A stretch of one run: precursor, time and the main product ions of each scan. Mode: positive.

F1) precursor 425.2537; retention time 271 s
93.0695 = 19
100.0757 = 18
101.0583 = 12
107.0502 = 13
107.0860 = 18
111.0553 = 16
121.1012 = 14
126.0918 = 15
144.1017 = 29
147.1182 = 14
170.1181 = 11
300.1850 = 15
301.1917 = 26
338.2321 = 14
352.2453 = 22
356.2465 = 11
370.2401 = 12
388.2514 = 14
408.3094 = 16
422.2995 = 13
423.2389 = 25
425.2529 = 100

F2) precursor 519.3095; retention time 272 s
107.0861 = 7
119.0849 = 8
133.1017 = 10
135.0799 = 7
135.1158 = 7
159.1165 = 10
187.1487 = 13
189.1208 = 8
193.1210 = 7
197.1308 = 9
386.2729 = 22
387.2695 = 8
404.2849 = 22
457.3052 = 10
475.3161 = 28
476.3238 = 20
480.3325 = 44
501.2949 = 32
502.2964 = 29
516.2616 = 7
517.3003 = 16
519.3115 = 100

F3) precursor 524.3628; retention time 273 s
84.0795 = 7
123.0826 = 8
123.1177 = 6
131.0862 = 8
133.0984 = 7
135.0814 = 5
157.1033 = 7
166.0879 = 6
198.1170 = 5
280.1604 = 5
350.2339 = 5
480.3355 = 100
481.3383 = 26
489.2694 = 5
503.3054 = 5
506.2926 = 5
508.3782 = 9
521.2523 = 5
521.3223 = 18
522.3018 = 9
522.3447 = 51
524.3593 = 70

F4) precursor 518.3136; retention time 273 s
107.0858 = 2
144.0811 = 2
171.1160 = 1
187.1466 = 1
188.0694 = 1
233.1208 = 1
251.1433 = 1
269.1371 = 1
354.2499 = 2
382.2399 = 6
383.2436 = 2
400.2502 = 11
401.2501 = 4
418.2606 = 4
419.2618 = 1
475.3215 = 2
501.3016 = 3
502.3069 = 2
515.3360 = 2
516.2973 = 2
516.3388 = 3
518.3154 = 100

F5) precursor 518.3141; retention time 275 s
107.0852 = 6
123.0814 = 6
135.0829 = 10
137.0591 = 6
144.0814 = 7
145.1006 = 6
159.1176 = 7
181.0821 = 6
184.1090 = 7
187.1132 = 6
189.1641 = 5
191.1118 = 6
202.1248 = 12
275.2016 = 5
382.2423 = 6
400.2512 = 10
418.2673 = 8
498.2943 = 5
501.2928 = 6
515.3155 = 10
516.3002 = 7
518.3143 = 100

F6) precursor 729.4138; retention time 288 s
269.1076 = 9
287.1184 = 18
288.1200 = 6
305.1289 = 52
306.1335 = 9
323.1398 = 5
499.2607 = 100
500.2663 = 35
501.2693 = 8
517.2761 = 6

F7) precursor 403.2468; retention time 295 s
84.0787 = 7
91.0520 = 7
107.0865 = 6
120.0815 = 7
121.0983 = 8
125.0942 = 7
131.0850 = 11
143.0861 = 8
145.1023 = 9
169.1002 = 8
186.1495 = 8
199.1503 = 8
272.2031 = 37
273.2011 = 8
290.2144 = 25
299.0594 = 6
339.1898 = 6
384.2552 = 7
385.2660 = 9
386.2717 = 100
387.2720 = 22
388.2782 = 10

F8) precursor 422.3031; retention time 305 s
79.0536 = 7
95.0870 = 8
105.0691 = 18
109.1002 = 9
117.0677 = 8
119.0844 = 14
121.1001 = 18
133.1007 = 14
135.1180 = 11
146.0924 = 100
149.1337 = 11
150.1371 = 8
157.1015 = 9
158.1052 = 10
161.0593 = 9
175.0886 = 7
183.1181 = 11
195.1392 = 8
277.2138 = 14
363.1907 = 9
406.2611 = 29
407.2644 = 10

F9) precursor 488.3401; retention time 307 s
109.1010 = 1
119.0861 = 2
121.1014 = 1
133.1006 = 2
145.1017 = 2
147.1164 = 2
151.0995 = 1
157.1062 = 2
159.1158 = 1
161.0959 = 2
161.1346 = 1
162.0939 = 2
173.1318 = 4
175.1495 = 2
187.1503 = 2
189.1653 = 1
190.1230 = 5
201.1646 = 1
209.0782 = 1
246.1866 = 1
290.1765 = 1
488.3401 = 100

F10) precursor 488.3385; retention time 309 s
119.0850 = 6
121.1002 = 8
133.0997 = 11
135.1184 = 7
145.1019 = 8
147.1171 = 12
149.1299 = 8
159.1174 = 12
161.1329 = 11
171.1172 = 9
173.1345 = 17
175.1485 = 10
185.1322 = 8
187.1492 = 7
189.1631 = 5
190.1206 = 5
219.1395 = 6
221.1545 = 5
231.1382 = 13
290.1798 = 5
486.3179 = 8
488.3371 = 100

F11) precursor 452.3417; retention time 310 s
81.0692 = 8
95.0850 = 14
105.0738 = 6
121.1017 = 7
133.0990 = 7
145.0997 = 13
147.1178 = 13
149.1007 = 9
158.1178 = 100
159.1185 = 11
161.1322 = 9
163.1481 = 6
165.1258 = 7
171.1193 = 14
175.1151 = 10
175.1539 = 6
199.1489 = 10
201.1288 = 7
269.1831 = 7
381.3254 = 6
390.2718 = 8
450.2598 = 11

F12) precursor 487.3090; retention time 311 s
97.0650 = 33
107.0848 = 39
123.0816 = 41
135.0802 = 31
145.1006 = 34
147.1172 = 61
149.0960 = 45
159.1168 = 56
161.1340 = 58
171.1172 = 89
173.1347 = 84
175.1489 = 75
185.1313 = 88
187.1482 = 100
189.1636 = 34
191.1430 = 66
199.1454 = 47
201.1642 = 45
205.1592 = 30
231.1358 = 31
485.2476 = 56
485.3240 = 42

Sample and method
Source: Ceratotherium simum simum
Acquired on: maXis
Preparation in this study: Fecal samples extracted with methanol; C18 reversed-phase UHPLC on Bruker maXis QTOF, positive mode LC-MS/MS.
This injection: extract: methanol; method: C18 UHPLC, Bruker maXis QTOF, positive mode; material: feces
Title: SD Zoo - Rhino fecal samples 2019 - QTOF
